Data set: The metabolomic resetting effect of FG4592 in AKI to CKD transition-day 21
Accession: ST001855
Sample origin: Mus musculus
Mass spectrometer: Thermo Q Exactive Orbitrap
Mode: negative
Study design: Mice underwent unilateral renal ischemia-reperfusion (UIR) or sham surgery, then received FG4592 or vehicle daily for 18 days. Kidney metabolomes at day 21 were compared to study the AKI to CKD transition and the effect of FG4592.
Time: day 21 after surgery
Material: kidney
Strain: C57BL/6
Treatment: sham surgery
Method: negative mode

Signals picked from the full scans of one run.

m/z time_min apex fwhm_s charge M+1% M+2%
143.914 6.35 4.0e5 10 - - -
264.092 6.35 3.3e4 5 - - -
134.046 6.36 5.3e5 11 - - -
291.992 6.36 1.0e5 4 - - -
365.136 6.36 3.7e4 3 - - -
260.054 6.36 3.6e4 3 - - -
196.025 6.36 3.4e4 6 - - -
149.993 6.36 3.7e5 2 - - -
134.893 6.37 4.9e5 2 - - -
228.124 6.37 7.5e4 4 - - -
162.981 6.37 3.1e4 41 - - -
409.082 6.39 6.9e4 4 - - -
217.017 6.39 5.2e4 5 - - -
570.626 6.39 7.7e4 4 2 54 -
288.937 6.39 4.5e4 6 - - -
170.832 6.39 4.1e4 5 - - -
239.053 6.39 3.5e4 4 - - -
256.156 6.39 3.4e4 4 - - -
117.018 6.41 2.6e5 6 - - -
116.927 6.42 5.5e5 25 - - -
134.893 6.42 4.8e5 3 - - -
271.109 6.42 1.2e5 3 - - -
333.113 6.42 7.0e4 4 1 19 -
195.913 6.42 3.3e4 7 - - -
283.083 6.43 6.2e4 4 - - -
204.066 6.43 5.5e4 6 - - -
296.100 6.43 5.0e4 7 - - -
122.023 6.44 5.4e5 245 - - -
112.984 6.44 5.3e5 7 - - -
137.023 6.44 2.9e5 14 - - -
329.031 6.44 9.9e4 4 - - -
170.081 6.44 8.1e4 5 - - -
181.005 6.45 6.2e5 4 1 9 25
162.055 6.45 4.4e5 3 - - -
115.919 6.45 2.5e5 5 - - -
266.020 6.45 2.0e5 4 - - -
312.014 6.45 1.8e5 5 1 22 49
280.956 6.45 1.6e5 4 - - -
297.958 6.45 1.2e5 4 - - -
210.931 6.45 1.0e5 5 - - -
215.032 6.45 9.3e4 7 - - -
327.991 6.45 8.6e4 4 - - -
268.018 6.45 7.9e4 3 - - -
222.026 6.45 6.6e4 4 - - -
465.048 6.45 6.6e4 3 - - -
244.038 6.45 6.5e4 4 - - -
239.104 6.45 6.3e4 4 - - -
174.022 6.45 6.1e4 5 - - -
199.029 6.45 5.4e4 4 - - -
345.964 6.45 5.3e4 4 - - -
146.965 6.45 5.0e4 6 - - -
324.946 6.45 4.3e4 4 - - -
282.953 6.45 4.1e4 4 - - -
299.956 6.45 4.1e4 3 - - -
340.188 6.45 4.0e4 5 - - -
272.151 6.45 3.6e4 3 - - -
167.931 6.45 3.1e4 7 - - -
347.960 6.45 3.1e4 4 - - -
540.113 6.48 2.5e5 4 1 23 -
550.142 6.48 2.5e5 3 1 24 -
208.934 6.48 2.3e5 5 - - -
567.133 6.48 1.0e5 3 - - -
277.083 6.48 9.2e4 6 - - -
433.115 6.48 7.3e4 5 - - -
253.968 6.48 4.8e4 4 - - -
157.930 6.48 4.4e4 95 - - -
377.086 6.48 3.7e4 6 - - -
217.029 6.48 3.6e4 7 - - -
175.060 6.48 3.6e4 9 - - -
286.912 6.48 3.3e4 9 - - -
187.941 6.48 3.3e4 8 - - -
204.069 6.49 8.6e5 5 1 10 5
87.007 6.49 4.6e5 5 - - -
143.914 6.49 4.4e5 12 - - -
118.050 6.49 1.9e5 52 - - -
126.091 6.49 8.9e4 5 - - -
258.135 6.49 4.2e4 6 - - -
141.920 6.49 3.1e4 84 - - -
214.108 6.50 1.5e5 5 - - -
409.173 6.50 5.0e4 5 - - -
197.081 6.50 4.4e4 6 - - -
371.135 6.50 4.2e4 4 - - -
112.984 6.51 5.2e5 5 - - -
275.104 6.51 4.1e4 4 - - -
206.082 6.52 5.8e5 6 1 12 -
335.126 6.52 7.8e4 4 - - -
284.056 6.52 7.6e4 3 - - -
219.033 6.52 3.6e4 4 - - -
134.046 6.53 6.0e5 5 - - -
116.070 6.53 5.6e5 26 - - -
294.085 6.53 1.9e5 3 1 10 -
248.079 6.53 8.1e4 4 - - -
336.073 6.53 4.3e4 4 - - -
279.102 6.53 3.8e4 3 - - -
109.003 6.54 2.1e5 16 - - -
326.111 6.54 3.6e4 2 - - -
87.007 6.56 4.1e5 2 - - -
423.145 6.56 5.1e4 3 - - -
148.918 6.57 4.0e4 136 - - -
247.028 6.57 3.4e4 3 - - -
